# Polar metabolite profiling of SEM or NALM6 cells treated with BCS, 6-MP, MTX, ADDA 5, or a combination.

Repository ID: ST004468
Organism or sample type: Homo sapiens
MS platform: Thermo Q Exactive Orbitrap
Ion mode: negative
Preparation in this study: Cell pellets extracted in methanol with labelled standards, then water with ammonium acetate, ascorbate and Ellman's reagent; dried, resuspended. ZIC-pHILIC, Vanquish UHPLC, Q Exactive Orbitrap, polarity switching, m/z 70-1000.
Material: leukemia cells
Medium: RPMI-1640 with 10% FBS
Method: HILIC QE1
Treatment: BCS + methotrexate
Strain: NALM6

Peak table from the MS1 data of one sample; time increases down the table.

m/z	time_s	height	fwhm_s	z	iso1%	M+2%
152.060	507	1.6e6	11	-	-	-
249.062	510	5.1e6	5	-	-	-
175.008	510	1.1e6	5	-	-	-
278.060	510	9.8e5	3	-	-	-
174.041	510	8.8e5	30	-	-	-
147.043	510	8.4e5	10	-	-	-
144.002	510	6.4e5	14	-	-	-
153.020	510	5.7e5	13	-	-	-
295.067	510	5.3e5	6	-	-	-
231.051	510	4.9e5	4	-	-	-
315.082	510	4.4e5	10	-	-	-
262.057	510	3.9e5	10	-	-	-
534.959	510	3.5e5	8	-	-	-
96.970	512	3.7e6	11	-	-	-
148.050	512	1.3e6	13	-	-	-
244.059	512	9.5e5	6	-	-	-
130.015	512	9.1e5	13	-	-	-
167.989	512	6.6e5	16	-	-	-
185.987	512	5.5e5	29	-	-	-
102.020	512	5.2e5	10	-	-	-
339.057	512	5.1e5	21	-	-	-
156.002	512	5.1e5	30	-	-	-
159.030	512	4.3e5	13	-	-	-
306.986	513	5.6e6	6	-	-	-
111.009	513	5.5e6	42	1	5	-
309.019	513	4.5e6	10	1	18	1
214.049	513	4.4e6	13	-	-	-
175.035	513	3.8e6	10	-	-	-
129.039	513	2.9e6	18	-	-	-
74.025	513	2.8e6	10	-	-	-
209.031	513	2.8e6	14	-	-	-
385.063	513	2.5e6	16	-	-	-
104.035	513	2.5e6	8	-	-	-
323.063	513	2.0e6	6	1	20	-
192.023	513	2.0e6	13	-	-	-
229.977	513	1.9e6	8	-	-	-
406.009	513	1.8e6	8	-	-	-
168.043	513	1.7e6	13	-	-	-
573.032	513	1.7e6	6	1	27	10
344.060	513	1.7e6	11	1	14	-
550.119	513	1.6e6	9	1	14	2
320.063	513	1.6e6	6	-	-	-
390.082	513	1.6e6	9	-	-	-
393.049	513	1.2e6	6	1	14	-
409.100	513	1.2e6	3	1	27	-
168.028	513	1.2e6	14	-	-	-
136.040	513	1.1e6	24	-	-	-
197.003	513	1.1e6	30	-	-	-
389.034	513	1.1e6	4	-	-	-
306.055	513	8.5e5	4	-	-	-
302.052	513	8.2e5	4	-	-	-
262.018	513	7.9e5	11	-	-	-
168.013	513	7.6e5	40	-	-	-
327.034	513	7.1e5	6	1	20	-
183.007	513	6.2e5	8	-	-	-
185.969	513	6.1e5	10	-	-	-
250.065	513	5.9e5	7	-	-	-
146.053	513	5.3e5	14	-	-	-
131.035	513	4.9e5	6	-	-	-
332.076	513	4.9e5	5	-	-	-
275.014	513	4.6e5	7	-	-	-
535.028	513	4.6e5	4	-	-	-
276.073	513	4.5e5	4	-	-	-
187.025	513	4.4e5	6	-	-	-
382.025	513	4.4e5	5	-	-	-
332.063	513	4.3e5	6	-	-	-
405.068	513	4.3e5	11	-	-	-
353.009	513	4.2e5	12	-	-	-
374.086	513	4.2e5	7	-	-	-
139.994	513	4.1e5	14	-	-	-
151.004	513	4.0e5	10	-	-	-
317.033	513	3.7e5	8	-	-	-
154.981	513	3.7e5	13	-	-	-
287.041	513	3.6e5	6	-	-	-
291.975	513	3.5e5	5	-	-	-
329.112	513	3.4e5	8	-	-	-
86.001	513	3.4e5	6	-	-	-
182.059	515	2.0e6	19	-	-	-
144.006	515	9.4e5	5	-	-	-
111.020	515	4.3e5	22	-	-	-
124.988	515	4.3e5	16	-	-	-
396.999	517	2.3e6	11	1	19	3
103.004	517	1.2e6	13	-	-	-
366.067	517	9.2e5	16	-	-	-
146.022	517	5.9e5	6	-	-	-
150.017	517	4.5e5	5	-	-	-
139.023	518	8.8e5	14	-	-	-
142.015	518	4.3e5	26	-	-	-
84.009	518	3.6e5	10	-	-	-
261.073	520	1.8e6	12	1	13	-
294.084	520	7.1e5	17	1	10	-
272.089	520	5.1e5	4	-	-	-
337.999	520	4.9e5	5	-	-	-
183.013	520	4.9e5	40	-	-	-
291.009	520	4.0e5	3	-	-	-
589.027	520	3.8e5	12	-	-	-
122.991	520	3.7e5	24	-	-	-
290.991	520	3.6e5	19	-	-	-
335.965	520	3.5e5	5	-	-	-
352.014	520	3.5e5	8	-	-	-
308.024	520	3.2e5	6	-	-	-
112.988	521	2.4e6	8	-	-	-
244.059	521	1.0e6	4	-	-	-
118.051	521	8.7e5	16	-	-	-
337.042	521	4.4e5	9	-	-	-
78.959	523	4.0e5	8	-	-	-
121.041	525	4.3e5	38	-	-	-
307.065	526	5.1e6	10	1	7	5
506.059	526	4.9e6	11	1	18	9
123.999	526	3.2e6	59	-	-	-
155.993	526	3.0e6	18	1	8	-
413.067	526	1.7e6	16	1	18	-
137.041	526	1.2e6	16	-	-	-
132.030	526	1.2e6	16	-	-	-
150.044	526	9.2e5	13	-	-	-
151.052	526	7.5e5	37	-	-	-
181.062	526	6.3e5	22	-	-	-
525.038	526	5.8e5	9	1	28	15
123.057	526	5.0e5	26	-	-	-
686.123	526	4.6e5	12	-	-	-
335.063	526	4.5e5	17	-	-	-
341.045	526	4.5e5	15	1	14	-
151.994	526	3.3e5	16	-	-	-
226.018	526	3.2e5	3	-	-	-
435.079	527	4.2e6	13	1	19	-
675.070	527	2.9e6	10	1	24	-
569.013	527	5.5e5	8	1	24	-
429.062	527	4.7e5	16	-	-	-
354.073	527	3.4e5	11	-	-	-
154.051	528	5.7e5	13	-	-	-
678.074	528	4.0e5	8	1	20	-
73.017	529	2.5e6	10	-	-	-
558.065	529	1.1e6	14	-	-	-
106.041	529	7.7e5	8	-	-	-
489.077	529	4.6e5	3	1	19	-
306.077	529	4.3e5	4	-	-	-
259.057	529	3.8e5	12	-	-	-
473.082	529	3.7e5	3	-	-	-
677.069	529	3.7e5	8	-	-	-
499.062	529	3.6e5	11	1	32	26
200.986	529	3.6e5	30	-	-	-
365.003	529	3.5e5	11	-	-	-
247.094	529	3.3e5	5	-	-	-
236.037	529	3.2e5	8	-	-	-
111.009	531	5.3e6	6	-	-	-
89.025	531	4.5e6	5	-	-	-
105.019	531	4.4e6	6	-	-	-
99.009	531	3.5e6	18	-	-	-
347.039	531	2.6e6	11	1	13	-
78.959	531	2.0e6	8	-	-	-
251.024	531	1.4e6	5	-	-	-
161.009	531	1.1e6	18	-	-	-
85.004	531	8.7e5	27	-	-	-
196.062	531	8.1e5	22	-	-	-
245.972	531	8.0e5	4	-	-	-
212.057	531	7.2e5	21	-	-	-
83.025	531	7.1e5	16	-	-	-
248.984	531	6.9e5	11	-	-	-
192.988	531	6.9e5	11	-	-	-
98.025	531	6.5e5	24	-	-	-
86.025	531	6.3e5	18	-	-	-
244.059	531	5.5e5	5	-	-	-
197.057	531	5.5e5	10	-	-	-
142.051	531	5.3e5	13	-	-	-
199.991	531	4.8e5	27	-	-	-
162.041	531	4.7e5	5	-	-	-
172.062	531	4.1e5	18	-	-	-
214.072	531	3.8e5	19	-	-	-
226.084	531	3.7e5	8	-	-	-
212.963	531	3.6e5	10	-	-	-
566.980	532	5.6e5	12	1	26	9
336.071	533	8.5e5	8	-	-	-
124.041	533	7.8e5	16	-	-	-
319.031	533	5.5e5	7	1	21	-
179.046	533	5.3e5	24	-	-	-
193.024	533	4.3e5	8	-	-	-
232.083	533	4.2e5	5	-	-	-
603.092	534	3.2e5	13	1	34	-
193.062	534	5.2e5	16	-	-	-
152.996	534	4.3e5	22	-	-	-
291.084	536	7.9e5	11	1	11	-
365.084	536	5.6e5	15	-	-	-
385.016	536	5.3e5	13	1	12	-
174.017	537	5.1e6	11	-	-	-
336.106	539	3.4e5	22	1	20	-
367.052	541	3.3e6	16	1	15	-
110.025	541	2.9e6	87	-	-	-
381.982	541	1.9e6	3	1	12	9
140.965	541	1.9e6	6	-	-	-
381.045	541	1.8e6	8	1	13	-
80.965	541	1.8e6	10	-	-	-
126.020	541	1.8e6	63	-	-	-
136.041	541	1.7e6	22	-	-	-
160.041	541	1.5e6	21	-	-	-
165.060	541	1.5e6	22	-	-	-
248.969	541	1.5e6	9	1	10	-
274.057	541	1.3e6	5	1	10	-
275.041	541	1.1e6	16	1	15	-
245.972	541	7.4e5	3	-	-	-
189.052	541	7.2e5	32	-	-	-
152.035	541	7.1e5	56	-	-	-
457.057	541	6.7e5	10	-	-	-
531.987	541	6.5e5	6	1	22	-
307.989	541	6.5e5	5	-	-	-
458.041	541	6.5e5	10	-	-	-
337.056	541	6.2e5	4	-	-	-
78.959	541	6.0e5	11	-	-	-
382.966	541	5.9e5	3	-	-	-
248.078	541	5.4e5	10	-	-	-
137.025	541	4.5e5	11	-	-	-
267.073	541	4.4e5	5	-	-	-
377.018	541	4.4e5	3	-	-	-
229.036	541	4.4e5	3	-	-	-
193.008	541	4.3e5	8	-	-	-
397.965	541	3.8e5	5	-	-	-
369.004	541	3.8e5	4	-	-	-
230.067	541	3.6e5	5	-	-	-
102.020	541	3.6e5	11	-	-	-
213.002	541	3.6e5	18	-	-	-
181.026	541	3.5e5	14	-	-	-
261.062	541	3.4e5	4	-	-	-
177.040	541	3.3e5	8	-	-	-
199.025	541	3.3e5	32	-	-	-
276.988	541	3.3e5	4	-	-	-
229.986	541	3.2e5	4	-	-	-
295.970	541	3.2e5	3	-	-	-
231.051	541	3.2e5	4	-	-	-
144.030	542	8.1e5	22	-	-	-
162.041	542	4.3e5	8	-	-	-
83.014	544	3.5e6	10	-	-	-
76.970	544	8.4e5	8	-	-	-
138.020	545	3.4e6	22	-	-	-
313.045	545	2.3e6	4	1	7	-
339.057	545	1.2e6	4	-	-	-
346.056	545	9.2e5	5	1	17	-
217.016	545	8.3e5	10	-	-	-
318.095	545	7.9e5	3	1	18	-
364.070	545	5.8e5	3	1	23	-
256.023	545	5.7e5	8	-	-	-
382.080	545	5.5e5	3	-	-	-
172.958	545	5.5e5	24	-	-	-
276.988	545	5.1e5	4	-	-	-
265.057	545	4.9e5	8	-	-	-
283.265	545	4.7e5	10	-	-	-
426.938	545	4.2e5	3	-	-	-
156.030	545	3.3e5	26	-	-	-
606.076	550	2.6e6	5	1	18	4
258.039	550	1.2e6	5	-	-	-
302.534	550	7.6e5	5	-	-	-
291.084	550	6.6e5	6	-	-	-
251.018	550	6.1e5	5	-	-	-
613.141	550	4.9e5	8	1	30	4
303.036	550	4.9e5	10	-	-	-
584.125	550	4.8e5	8	-	-	-
566.114	550	4.0e5	9	1	10	-
396.971	550	3.2e5	4	-	-	-
154.999	552	3.4e6	45	-	-	-
423.040	552	2.0e6	10	-	-	-
100.040	552	1.9e6	11	-	-	-
361.019	552	1.4e6	9	1	15	-
385.063	552	1.2e6	13	1	16	16
341.073	552	1.2e6	9	1	12	-
365.054	552	8.4e5	5	-	-	-
253.050	552	4.7e5	8	-	-	-
600.023	552	4.5e5	4	-	-	-
362.042	552	3.8e5	4	-	-	-
231.051	552	3.4e5	6	-	-	-
229.035	552	3.4e5	5	-	-	-
139.004	552	3.3e5	10	-	-	-
230.067	552	3.2e5	8	-	-	-
75.009	553	4.6e6	11	-	-	-
384.051	553	3.5e6	4	1	25	-
119.035	553	3.1e6	13	-	-	-
190.036	553	1.6e6	27	-	-	-
245.972	553	1.3e6	3	-	-	-
129.014	553	9.9e5	11	-	-	-
146.018	553	9.3e5	35	-	-	-
337.042	553	9.1e5	3	-	-	-
403.063	553	7.7e5	10	-	-	-
100.012	553	7.1e5	10	-	-	-
147.021	553	5.7e5	10	-	-	-
421.074	553	5.4e5	10	-	-	-
129.013	553	5.3e5	10	-	-	-
168.991	553	5.1e5	10	-	-	-
379.030	553	4.0e5	9	-	-	-
189.004	553	3.4e5	6	-	-	-
71.014	555	5.0e6	8	-	-	-
146.022	555	2.6e6	6	-	-	-
133.014	555	1.0e6	14	-	-	-
130.999	557	2.6e6	11	-	-	-
86.001	557	1.4e6	10	-	-	-
95.980	557	5.4e5	6	-	-	-
162.041	557	3.6e5	10	-	-	-
73.030	558	2.0e6	14	-	-	-
191.011	558	1.8e6	10	-	-	-
129.030	558	1.0e6	16	-	-	-
207.051	558	1.0e6	21	-	-	-
152.981	558	9.2e5	34	-	-	-
208.046	558	8.3e5	11	-	-	-
147.038	558	7.5e5	10	-	-	-
191.032	558	6.6e5	8	-	-	-
98.967	558	5.6e5	16	-	-	-
87.012	558	4.8e5	6	-	-	-
111.005	558	3.8e5	8	-	-	-
306.986	560	4.2e6	3	1	15	10
426.058	560	3.7e6	3	-	-	-
425.004	560	2.6e6	3	1	18	-
341.975	560	2.1e6	3	1	10	8
166.044	560	1.7e6	14	-	-	-
343.029	560	1.7e6	3	1	22	-
193.035	560	1.5e6	14	-	-	-
281.028	560	1.5e6	3	-	-	-
294.084	560	1.5e6	5	-	-	-
443.015	560	1.4e6	3	1	18	-
599.021	560	1.4e6	3	-	-	-
405.030	560	1.4e6	3	-	-	-
183.007	560	1.3e6	18	-	-	-
441.051	560	1.1e6	3	-	-	-
366.068	560	1.1e6	13	-	-	-
502.981	560	1.0e6	3	-	-	-
361.040	560	1.0e6	3	-	-	-
617.031	560	9.8e5	3	1	37	-
114.020	560	8.7e5	63	-	-	-
335.017	560	8.2e5	3	-	-	-
481.040	560	8.1e5	4	2	38	-
365.054	560	7.9e5	3	-	-	-
251.018	560	7.7e5	4	-	-	-
116.035	560	6.9e5	34	-	-	-
299.039	560	6.6e5	3	-	-	-
583.061	560	6.6e5	4	1	24	-
172.025	560	6.5e5	42	-	-	-
319.048	560	6.2e5	5	-	-	-
601.072	560	6.1e5	4	1	8	-
520.992	560	6.1e5	5	-	-	-
256.047	560	5.9e5	3	-	-	-
259.978	560	5.7e5	3	-	-	-
586.993	560	5.6e5	3	-	-	-
185.004	560	5.4e5	16	-	-	-
283.265	560	5.3e5	3	-	-	-
350.976	560	5.1e5	6	1	4	-
186.953	560	5.1e5	16	-	-	-
375.038	560	5.1e5	5	-	-	-
179.046	560	5.1e5	18	-	-	-
263.018	560	4.9e5	4	-	-	-
504.010	560	4.8e5	4	-	-	-
377.017	560	4.6e5	5	-	-	-
194.046	560	4.5e5	27	-	-	-
193.062	560	4.3e5	23	-	-	-
276.073	560	4.2e5	3	-	-	-
381.543	560	4.2e5	12	-	-	-
174.041	560	4.2e5	18	-	-	-
337.089	560	4.1e5	4	-	-	-
465.089	560	3.8e5	3	-	-	-
327.048	560	3.7e5	4	-	-	-
343.042	560	3.6e5	6	-	-	-
230.067	560	3.4e5	5	-	-	-
233.007	560	3.4e5	4	-	-	-
364.056	560	3.3e5	5	-	-	-
558.097	560	3.3e5	4	-	-	-
301.018	560	3.3e5	4	-	-	-
146.022	561	3.7e6	6	-	-	-
144.007	561	1.8e6	6	-	-	-
174.017	561	1.7e6	6	-	-	-
128.012	561	1.1e6	6	-	-	-
223.025	563	3.9e5	10	-	-	-
347.041	565	4.2e6	11	1	10	-
539.068	565	1.3e6	10	1	23	-
128.007	565	7.0e5	39	-	-	-
377.034	565	5.9e5	7	-	-	-
557.079	565	4.5e5	9	-	-	-
140.035	566	8.0e5	32	-	-	-
424.043	568	1.6e6	19	-	-	-
277.018	568	1.1e6	13	1	12	-
184.025	568	1.0e6	13	-	-	-
421.025	568	9.3e5	6	-	-	-
555.063	568	6.9e5	8	1	15	-
415.038	570	4.3e6	3	1	17	-
406.032	570	2.9e6	12	-	-	-
399.042	570	1.9e6	3	1	12	-
161.009	570	1.8e6	8	-	-	-
228.997	570	1.3e6	11	1	9	-
118.999	570	1.3e6	8	-	-	-
72.993	570	1.2e6	6	-	-	-
437.019	570	9.1e5	9	1	16	-
147.036	570	7.9e5	6	-	-	-
98.967	570	6.6e5	6	-	-	-
417.053	570	6.5e5	5	1	15	-
440.999	570	5.6e5	11	-	-	-
76.012	570	5.5e5	8	-	-	-
422.027	573	2.6e6	9	-	-	-
146.022	573	1.9e6	6	-	-	-
174.017	573	1.9e6	6	-	-	-
128.012	573	1.0e6	6	-	-	-
73.017	573	6.0e5	5	-	-	-
101.025	578	5.5e6	18	-	-	-
245.972	578	4.4e6	6	1	8	4
229.012	578	1.1e6	15	-	-	-
482.083	578	6.9e5	10	1	19	-
305.052	578	4.2e5	6	-	-	-
154.981	579	6.7e5	26	-	-	-
